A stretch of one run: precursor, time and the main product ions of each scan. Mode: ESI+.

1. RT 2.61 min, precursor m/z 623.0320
[623.032, 100]
[540.003, 88]
[558.014, 32]
[477.983, 31]
[393.961, 19]
[475.988, 18]
[455.980, 18]
[413.967, 12]
[331.939, 11]
[541.006, 10]
[415.965, 9]
[351.947, 6]
[289.925, 5]
[457.975, 5]
[353.944, 4]
[559.016, 4]
[478.982, 3]
[269.917, 3]

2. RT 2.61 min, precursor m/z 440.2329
[184.045, 100]
[104.066, 33]
[440.231, 11]
[86.051, 7]
[124.963, 6]
[185.049, 5]
[422.223, 5]
[126.995, 5]
[267.097, 3]
[164.895, 3]
[179.079, 2]
[102.009, 2]

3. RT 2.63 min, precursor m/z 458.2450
[184.045, 100]
[229.120, 41]
[312.105, 26]
[104.065, 24]
[368.173, 11]
[256.077, 10]
[86.052, 8]
[458.245, 8]
[124.964, 8]
[222.062, 6]
[230.115, 6]
[354.155, 6]
[326.116, 5]
[196.102, 5]
[217.043, 5]
[282.096, 5]
[238.066, 4]
[446.164, 4]
[181.093, 4]
[305.118, 4]
[126.996, 4]
[141.013, 4]
[137.025, 4]
[340.141, 4]
[138.998, 4]
[338.166, 4]
[382.192, 4]
[278.080, 3]

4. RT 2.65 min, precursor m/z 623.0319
[623.032, 100]
[540.003, 82]
[477.983, 31]
[558.013, 28]
[475.988, 19]
[455.979, 17]
[393.961, 15]
[541.007, 11]
[415.963, 11]
[413.967, 11]
[331.939, 7]
[351.947, 6]
[457.976, 5]
[289.925, 5]
[395.957, 4]
[373.954, 4]
[291.920, 4]
[478.983, 4]

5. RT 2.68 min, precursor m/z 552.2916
[184.045, 100]
[104.066, 14]
[552.290, 11]
[185.051, 7]
[534.284, 2]
[258.091, 2]
[86.051, 2]
[124.962, 2]

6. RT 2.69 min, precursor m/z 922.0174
[922.018, 100]
[675.216, 11]
[676.218, 9]
[677.225, 8]
[830.270, 8]
[831.286, 5]
[680.233, 5]
[184.043, 5]
[679.233, 4]
[644.253, 4]
[661.222, 4]
[762.244, 4]
[848.311, 4]
[678.230, 3]
[164.891, 3]
[554.155, 3]
[560.255, 3]
[716.260, 3]
[691.288, 3]

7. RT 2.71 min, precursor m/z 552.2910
[184.045, 100]
[552.292, 23]
[104.066, 19]
[278.172, 15]
[185.047, 7]
[534.278, 7]
[279.177, 3]
[280.178, 3]
[86.051, 2]
[186.052, 2]
[124.964, 2]
[277.164, 2]

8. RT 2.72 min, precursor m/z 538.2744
[184.045, 100]
[278.171, 14]
[538.276, 11]
[104.065, 10]
[279.174, 9]
[185.047, 7]
[124.963, 6]
[86.051, 3]
[95.008, 3]
[229.139, 3]
[249.134, 3]
[107.006, 2]
[126.997, 2]
[233.113, 2]
[128.001, 2]
[157.060, 2]
[294.122, 2]
[143.049, 2]
[506.242, 2]
[189.062, 2]
[334.107, 2]
[198.065, 2]
[293.151, 2]
[306.126, 2]

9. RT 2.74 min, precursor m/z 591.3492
[278.172, 100]
[279.176, 20]
[233.110, 17]
[234.112, 3]
[184.045, 2]
[117.032, 2]
[280.179, 2]

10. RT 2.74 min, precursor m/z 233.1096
[203.060, 100]
[191.058, 98]
[218.085, 98]
[204.067, 67]
[233.110, 53]
[205.074, 38]
[105.030, 36]
[91.011, 31]
[217.076, 30]
[117.032, 28]
[178.048, 28]
[155.055, 24]
[115.015, 22]
[192.065, 17]
[219.088, 16]
[215.062, 16]
[103.013, 15]
[190.050, 14]
[202.052, 12]
[141.035, 12]
[179.054, 12]
[129.034, 12]
[95.042, 10]
[216.064, 9]
[189.045, 8]
[143.050, 8]
[79.008, 7]
[231.097, 7]

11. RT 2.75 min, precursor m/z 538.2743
[184.045, 100]
[278.170, 42]
[233.107, 13]
[279.180, 12]
[538.282, 11]
[104.066, 9]
[86.050, 8]
[124.963, 8]
[164.890, 7]
[203.116, 7]
[227.100, 6]
[251.108, 6]
[126.994, 6]
[160.012, 5]
[109.060, 5]
[119.047, 5]
[141.013, 5]
[171.045, 5]
[109.024, 4]
[130.019, 4]
[263.106, 4]
[446.164, 4]
[208.944, 4]
[129.035, 4]

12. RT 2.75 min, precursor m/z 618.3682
[540.002, 100]
[278.172, 93]
[477.984, 38]
[558.014, 36]
[475.987, 20]
[279.176, 20]
[393.961, 19]
[455.981, 17]
[413.968, 13]
[415.963, 12]
[233.109, 10]
[331.938, 9]
[184.045, 9]
[457.974, 9]
[351.946, 7]
[541.007, 7]
[289.927, 6]
[290.910, 5]
[333.935, 4]
[416.950, 4]
[353.944, 4]
[287.931, 4]
[411.975, 3]
[269.918, 3]
[373.949, 3]
[602.026, 3]
[291.922, 3]
[329.945, 3]

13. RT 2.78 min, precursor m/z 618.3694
[278.172, 100]
[540.003, 33]
[279.175, 23]
[233.110, 14]
[558.014, 13]
[477.983, 12]
[393.961, 7]
[475.988, 7]
[455.980, 6]
[413.968, 4]
[331.938, 4]
[415.963, 4]
[184.046, 3]
[234.112, 3]
[457.976, 2]
[541.003, 2]
[351.949, 2]

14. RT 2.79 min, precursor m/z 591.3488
[278.173, 100]
[279.176, 23]
[233.111, 19]
[184.044, 3]
[234.114, 3]
[117.031, 3]
[105.030, 2]
[191.058, 2]

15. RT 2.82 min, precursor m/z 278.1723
[191.058, 100]
[233.110, 82]
[218.085, 81]
[117.031, 65]
[105.029, 60]
[205.075, 57]
[91.011, 51]
[155.054, 47]
[179.056, 40]
[278.172, 36]
[204.066, 34]
[203.060, 32]
[192.064, 29]
[178.048, 27]
[129.033, 27]
[193.074, 17]
[115.015, 13]
[234.113, 13]
[217.077, 13]
[219.089, 12]
[141.036, 12]
[206.078, 10]
[84.036, 8]
[190.051, 6]
[153.037, 6]
[118.035, 6]
[103.013, 5]
[154.046, 5]

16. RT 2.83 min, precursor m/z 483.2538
[145.067, 100]
[131.049, 49]
[229.137, 40]
[133.066, 40]
[211.122, 35]
[321.193, 33]
[231.153, 30]
[169.071, 27]
[185.103, 22]
[119.047, 20]
[159.085, 20]
[121.063, 19]
[143.051, 19]
[187.119, 19]
[91.009, 19]
[105.029, 19]
[147.084, 19]
[213.139, 17]
[157.069, 16]
[126.997, 15]
[184.045, 14]
[155.052, 13]
[107.046, 13]
[171.089, 13]
[187.085, 12]
[230.136, 12]
[129.034, 12]
[149.063, 12]

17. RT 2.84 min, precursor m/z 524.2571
[277.161, 100]
[137.025, 61]
[351.204, 34]
[249.163, 33]
[278.165, 31]
[184.046, 29]
[231.152, 22]
[295.172, 17]
[320.208, 14]
[203.155, 12]
[175.081, 9]
[125.022, 8]
[138.026, 8]
[521.235, 8]
[383.237, 7]
[232.155, 6]
[492.230, 6]
[161.066, 6]
[165.060, 6]
[431.177, 5]
[128.004, 5]
[508.204, 5]
[123.045, 5]
[250.169, 5]
[147.084, 5]
[111.004, 4]
[193.094, 4]
[448.181, 4]

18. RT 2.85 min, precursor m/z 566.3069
[184.045, 100]
[104.066, 16]
[566.307, 14]
[185.048, 7]
[124.963, 4]
[86.052, 4]
[534.281, 3]
[548.298, 2]

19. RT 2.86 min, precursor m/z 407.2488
[407.245, 100]
[143.051, 84]
[157.069, 78]
[145.068, 77]
[151.042, 72]
[183.088, 68]
[159.084, 61]
[156.059, 57]
[105.028, 52]
[171.085, 49]
[187.085, 44]
[199.085, 44]
[135.045, 43]
[131.049, 43]
[169.070, 41]
[155.052, 39]
[177.061, 36]
[158.075, 35]
[119.047, 34]
[147.048, 34]
[173.067, 34]
[209.108, 33]
[165.060, 29]
[197.105, 28]
[213.103, 28]
[227.119, 28]
[144.060, 27]
[286.174, 26]

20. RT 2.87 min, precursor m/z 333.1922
[109.061, 100]
[135.045, 37]
[163.043, 16]
[107.045, 14]
[110.065, 11]
[117.029, 8]
[133.065, 8]
[149.028, 8]
[159.085, 8]
[104.991, 6]
[131.049, 6]
[199.084, 6]
[83.039, 6]
[105.030, 5]
[136.048, 5]
[149.063, 5]
[127.076, 5]
[333.193, 5]
[119.048, 5]
[160.091, 5]
[95.009, 5]
[237.087, 4]
[171.086, 4]
[169.067, 4]
[85.056, 4]
[142.044, 4]
[175.085, 4]
[99.038, 4]

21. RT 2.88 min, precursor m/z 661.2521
[619.240, 100]
[620.242, 56]
[661.253, 27]
[621.241, 25]
[559.217, 22]
[560.219, 10]
[587.213, 9]
[622.243, 6]
[561.219, 5]
[588.216, 4]
[589.214, 2]
[556.194, 2]

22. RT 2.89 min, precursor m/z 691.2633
[691.263, 100]
[660.244, 15]
[661.245, 9]
[673.252, 8]
[659.238, 7]
[600.221, 5]
[513.173, 5]
[601.226, 4]
[674.257, 4]
[662.244, 4]
[614.236, 3]
[514.176, 3]
[675.255, 2]
[602.223, 2]
[615.237, 2]
[555.184, 1]
[573.195, 1]
[632.245, 1]
[663.245, 1]
[676.243, 1]
[527.190, 1]
[617.225, 1]
[531.185, 1]
[184.045, 1]
[631.242, 1]
[677.244, 1]
[603.232, 1]
[515.179, 1]

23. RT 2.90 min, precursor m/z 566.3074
[184.045, 100]
[104.066, 24]
[566.303, 13]
[186.048, 7]
[537.300, 6]
[185.047, 5]
[563.327, 5]
[121.025, 5]
[217.066, 5]
[237.082, 5]
[351.188, 5]
[281.115, 5]
[295.137, 4]
[307.107, 4]
[207.076, 4]
[163.085, 4]
[307.142, 4]
[141.015, 4]
[101.022, 4]
[111.040, 4]
[488.178, 4]
[125.059, 4]
[126.997, 4]
[117.034, 4]
[256.048, 4]
[123.045, 3]
[299.088, 3]
[193.094, 3]

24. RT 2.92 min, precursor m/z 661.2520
[619.239, 100]
[620.243, 49]
[661.253, 24]
[621.242, 21]
[559.219, 20]
[560.220, 9]
[587.212, 8]
[184.045, 6]
[659.241, 6]
[561.218, 6]
[622.240, 5]
[588.215, 4]
[589.207, 3]
[531.225, 2]

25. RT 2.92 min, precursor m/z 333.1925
[109.061, 100]
[135.045, 36]
[163.045, 11]
[107.045, 10]
[110.065, 9]
[137.060, 5]
[133.065, 5]
[83.040, 4]
[127.074, 4]
[136.050, 4]
[105.028, 3]
[67.006, 3]
[81.024, 3]
[131.050, 3]
[95.005, 3]
[117.032, 2]
[331.193, 2]
[119.046, 2]
[91.009, 2]

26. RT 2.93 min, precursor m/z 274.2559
[274.255, 100]
[256.244, 26]
[88.032, 11]
[230.224, 5]
[102.050, 4]
[191.059, 3]
[106.045, 3]
[117.031, 2]
[257.247, 2]
[70.016, 2]
[212.211, 2]
[105.029, 2]
[159.052, 2]
[218.087, 2]
[233.115, 2]
[121.064, 1]
[109.062, 1]
[205.073, 1]
[215.119, 1]
[123.041, 1]
[129.030, 1]
[161.067, 1]
[91.008, 1]
[149.066, 1]
[227.102, 1]
[203.057, 1]
[93.027, 1]
[192.066, 1]

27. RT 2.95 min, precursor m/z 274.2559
[274.256, 100]
[256.243, 26]
[106.045, 9]
[88.031, 8]
[215.119, 6]
[91.010, 5]
[230.228, 5]
[102.051, 4]
[159.047, 4]
[257.251, 4]
[123.041, 3]
[178.050, 3]
[191.059, 3]
[233.111, 3]
[145.065, 3]
[254.224, 3]
[105.029, 3]
[115.002, 2]
[161.065, 2]
[192.957, 2]
[107.048, 2]
[218.086, 2]
[70.018, 2]
[184.045, 2]
[133.062, 2]
[205.072, 1]
[123.078, 1]
[128.028, 1]

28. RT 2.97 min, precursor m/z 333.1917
[109.061, 100]
[135.045, 53]
[107.045, 32]
[163.045, 29]
[110.064, 11]
[173.101, 9]
[119.045, 8]
[137.059, 7]
[131.051, 6]
[95.005, 6]
[105.027, 6]
[133.065, 6]
[315.185, 6]
[159.086, 6]
[145.070, 5]
[179.079, 5]
[151.080, 5]
[91.011, 5]
[121.028, 5]
[133.028, 4]
[177.064, 4]
[333.193, 4]
[161.063, 4]
[155.052, 4]
[159.047, 4]
[149.023, 4]
[79.006, 4]
[142.043, 4]

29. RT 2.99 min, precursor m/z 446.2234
[305.196, 100]
[306.200, 20]
[274.199, 19]
[91.011, 16]
[133.065, 15]
[105.030, 13]
[145.067, 8]
[131.049, 8]
[81.024, 7]
[79.008, 7]
[93.026, 6]
[147.083, 6]
[231.154, 6]
[121.064, 6]
[119.047, 5]
[98.941, 5]
[135.082, 4]
[117.031, 4]
[171.088, 4]
[109.060, 4]
[141.016, 4]
[107.045, 3]
[126.995, 3]
[184.049, 3]
[95.042, 3]
[129.034, 3]
[213.140, 3]
[134.069, 3]

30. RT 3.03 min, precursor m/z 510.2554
[184.045, 100]
[146.948, 53]
[307.210, 45]
[453.196, 36]
[104.065, 25]
[410.165, 13]
[124.962, 12]
[329.193, 9]
[402.136, 9]
[123.005, 9]
[109.062, 8]
[308.216, 8]
[86.050, 8]
[141.014, 7]
[305.191, 7]
[451.184, 7]
[84.000, 7]
[93.025, 7]
[508.345, 7]
[230.077, 6]
[507.299, 6]
[127.000, 6]
[130.014, 6]
[131.050, 6]
[185.047, 6]
[105.029, 6]
[282.065, 5]
[305.114, 5]

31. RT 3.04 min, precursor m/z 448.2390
[307.211, 100]
[135.081, 27]
[93.026, 23]
[308.216, 22]
[95.043, 14]
[121.063, 13]
[131.050, 12]
[107.045, 12]
[215.154, 11]
[276.213, 10]
[81.024, 9]
[173.103, 9]
[109.061, 9]
[91.011, 8]
[79.008, 7]
[145.068, 6]
[147.083, 6]
[119.049, 6]
[67.005, 5]
[133.066, 5]
[184.048, 5]
[137.062, 5]
[309.219, 5]
[105.030, 4]
[149.100, 4]
[96.046, 4]
[105.002, 4]
[111.042, 3]

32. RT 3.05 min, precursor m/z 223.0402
[148.990, 100]
[208.986, 55]
[207.008, 51]
[190.973, 24]
[169.006, 19]
[91.013, 12]
[120.990, 10]
[209.989, 9]
[192.971, 9]
[214.959, 7]
[165.009, 7]
[208.010, 7]
[210.985, 7]
[131.052, 7]
[72.998, 5]
[196.951, 5]
[131.915, 5]
[123.045, 5]
[96.896, 5]
[93.025, 4]
[170.996, 4]
[167.002, 4]
[153.002, 4]
[145.066, 4]

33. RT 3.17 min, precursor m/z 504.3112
[215.155, 100]
[233.168, 82]
[135.081, 72]
[149.099, 53]
[121.063, 31]
[159.085, 30]
[133.065, 26]
[107.045, 25]
[205.170, 24]
[145.068, 23]
[147.083, 22]
[131.050, 22]
[173.103, 21]
[216.159, 20]
[307.211, 19]
[184.046, 18]
[93.027, 17]
[95.043, 16]
[109.061, 15]
[234.171, 15]
[123.080, 12]
[149.063, 11]
[119.047, 11]
[136.085, 10]
[81.024, 10]
[325.221, 10]
[137.098, 10]
[79.008, 10]

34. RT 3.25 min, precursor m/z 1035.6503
[494.320, 100]
[542.321, 70]
[184.045, 67]
[495.323, 25]
[543.325, 23]
[104.066, 23]
[544.333, 14]
[1035.650, 12]
[518.321, 9]
[476.309, 7]
[496.327, 4]
[524.313, 4]
[185.048, 3]
[545.338, 3]
[519.325, 3]
[516.302, 3]

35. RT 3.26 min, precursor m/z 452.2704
[311.243, 100]
[312.247, 21]
[280.246, 18]
[154.978, 5]
[135.082, 5]
[95.043, 4]
[281.250, 4]
[121.062, 4]
[98.943, 3]
[237.199, 3]
[149.098, 3]
[83.040, 3]
[313.247, 3]
[109.061, 2]

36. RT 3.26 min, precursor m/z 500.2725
[186.050, 100]
[184.045, 100]
[185.049, 58]
[104.066, 35]
[361.264, 28]
[187.052, 23]
[497.327, 19]
[105.070, 15]
[124.963, 13]
[86.051, 8]
[135.082, 8]
[293.178, 8]
[479.314, 7]
[359.243, 7]
[87.055, 7]
[362.265, 7]
[498.332, 7]
[121.063, 6]
[145.067, 6]
[312.247, 6]
[313.248, 6]
[81.023, 6]
[498.378, 6]
[194.977, 6]
[119.048, 6]
[93.026, 6]
[109.062, 6]
[126.965, 5]

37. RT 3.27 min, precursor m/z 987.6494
[494.320, 100]
[184.045, 29]
[495.322, 29]
[104.066, 14]
[496.326, 6]
[987.650, 5]
[476.308, 5]

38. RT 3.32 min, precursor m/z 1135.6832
[568.338, 100]
[569.341, 33]
[184.045, 25]
[104.066, 12]
[1135.684, 10]
[570.345, 6]
[550.327, 5]

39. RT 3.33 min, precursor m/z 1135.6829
[568.338, 100]
[184.045, 49]
[569.341, 33]
[104.066, 15]
[570.349, 15]
[550.327, 5]
[1135.678, 4]
[571.355, 3]
[185.048, 3]

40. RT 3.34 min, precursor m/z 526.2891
[385.265, 100]
[387.279, 84]
[184.045, 56]
[386.267, 30]
[131.050, 23]
[388.284, 22]
[119.047, 22]
[105.029, 22]
[128.003, 22]
[93.027, 21]
[91.010, 21]
[133.064, 21]
[523.356, 20]
[145.067, 18]
[79.008, 16]
[95.042, 15]
[107.045, 14]
[117.032, 14]
[354.270, 13]
[479.382, 13]
[121.063, 12]
[356.280, 12]
[147.084, 12]
[126.995, 12]
[109.061, 12]
[175.118, 11]
[98.942, 11]
[524.372, 11]

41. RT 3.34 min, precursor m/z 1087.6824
[184.045, 100]
[520.336, 100]
[568.339, 68]
[521.340, 28]
[570.353, 26]
[104.066, 26]
[569.341, 20]
[502.324, 9]
[571.357, 7]
[185.049, 6]
[1087.686, 5]
[550.325, 4]
[544.338, 4]
[522.344, 3]
[508.350, 3]
[542.321, 2]

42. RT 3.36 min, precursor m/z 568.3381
[184.045, 100]
[104.066, 14]
[124.963, 5]
[185.048, 4]
[86.052, 4]
[552.343, 3]
[568.337, 2]

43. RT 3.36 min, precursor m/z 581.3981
[581.397, 100]
[489.329, 94]
[165.060, 86]
[184.045, 79]
[221.130, 64]
[157.069, 50]
[183.088, 46]
[209.107, 44]
[171.087, 39]
[151.043, 39]
[273.145, 39]
[235.126, 38]
[143.052, 37]
[145.068, 36]
[207.112, 35]
[490.338, 34]
[197.106, 33]
[173.103, 32]
[261.143, 31]
[207.092, 29]
[133.065, 29]
[263.158, 28]
[169.071, 27]
[203.118, 25]
[159.085, 25]
[105.029, 24]
[248.130, 23]
[135.082, 22]

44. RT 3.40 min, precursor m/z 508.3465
[237.199, 100]
[311.243, 75]
[219.187, 55]
[135.081, 26]
[238.202, 23]
[121.063, 20]
[149.098, 15]
[312.247, 13]
[137.098, 11]
[220.190, 11]
[329.254, 9]
[123.079, 9]
[95.043, 8]
[109.061, 7]
[97.059, 7]
[83.041, 7]
[111.076, 6]
[255.212, 6]
[184.047, 5]
[111.041, 5]
[81.023, 5]
[136.086, 4]
[128.004, 4]
[93.027, 4]
[177.134, 4]
[163.118, 4]
[153.095, 4]
[97.023, 3]

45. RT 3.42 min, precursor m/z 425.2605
[109.061, 100]
[159.049, 30]
[135.045, 28]
[145.068, 24]
[119.047, 22]
[105.029, 20]
[143.052, 19]
[227.120, 14]
[147.048, 13]
[173.067, 12]
[157.069, 11]
[322.295, 11]
[95.006, 11]
[110.065, 11]
[194.081, 10]
[171.086, 10]
[137.061, 9]
[209.108, 9]
[172.058, 9]
[179.056, 9]
[185.069, 8]
[133.065, 8]
[131.049, 7]
[212.095, 7]
[255.119, 7]
[161.065, 7]
[133.029, 7]
[142.043, 7]

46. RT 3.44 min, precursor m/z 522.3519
[184.045, 100]
[104.066, 19]
[522.352, 13]
[124.963, 6]
[185.048, 6]
[86.052, 4]
[504.340, 4]
[339.276, 3]
[258.090, 2]

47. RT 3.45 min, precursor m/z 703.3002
[184.045, 100]
[671.275, 36]
[643.276, 29]
[601.265, 24]
[629.262, 22]
[672.275, 18]
[644.280, 16]
[703.303, 15]
[637.267, 12]
[611.252, 12]
[569.238, 9]
[602.268, 9]
[185.049, 8]
[491.236, 7]
[630.265, 7]
[669.289, 7]
[605.237, 6]
[583.250, 6]
[541.240, 5]
[584.254, 5]
[514.253, 5]
[542.247, 4]
[638.270, 4]
[612.255, 4]
[661.287, 4]
[297.143, 4]
[325.140, 4]
[226.123, 4]

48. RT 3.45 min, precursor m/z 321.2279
[151.079, 100]
[321.228, 51]
[135.045, 18]
[109.025, 10]
[303.217, 9]
[152.082, 9]
[149.063, 7]
[109.061, 6]
[123.043, 6]
[137.061, 6]
[133.066, 5]
[165.097, 4]
[107.045, 4]
[149.100, 3]
[135.082, 3]
[147.083, 3]
[95.042, 3]
[119.048, 3]
[145.068, 3]
[175.118, 3]
[93.027, 3]
[121.064, 3]
[261.203, 3]
[304.219, 2]
[91.011, 2]
[105.028, 2]
[123.080, 2]
[159.085, 2]

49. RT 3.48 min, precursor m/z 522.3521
[184.045, 100]
[104.066, 20]
[522.350, 10]
[185.048, 7]
[124.963, 6]
[86.051, 4]
[504.342, 3]
[339.274, 2]

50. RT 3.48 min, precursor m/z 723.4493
[184.045, 100]
[149.063, 62]
[109.061, 37]
[215.117, 10]
[579.149, 10]
[150.067, 8]
[580.156, 7]
[121.063, 7]
[157.070, 7]
[201.102, 7]
[161.064, 7]
[137.060, 6]
[147.046, 6]
[173.066, 6]
[723.452, 6]
[133.066, 6]
[135.045, 5]
[179.079, 5]
[189.100, 5]
[185.104, 5]
[213.103, 5]
[163.082, 5]
[597.155, 5]
[145.067, 5]
[119.048, 5]
[173.103, 5]
[209.109, 5]
[147.082, 5]

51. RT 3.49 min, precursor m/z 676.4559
[184.045, 100]
[641.261, 14]
[149.063, 12]
[185.049, 11]
[642.265, 10]
[109.061, 4]
[124.963, 4]
[542.190, 4]
[581.235, 3]
[676.455, 3]
[623.254, 3]
[643.272, 2]
[253.111, 2]
[597.270, 2]
[565.243, 2]
[673.318, 2]
[145.067, 2]

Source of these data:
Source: Pseudo-nitzschia multistriata
Instrument: impact HD
This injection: material: cells (endometabolome)
Project: Pseudo-nitzschia multistriata
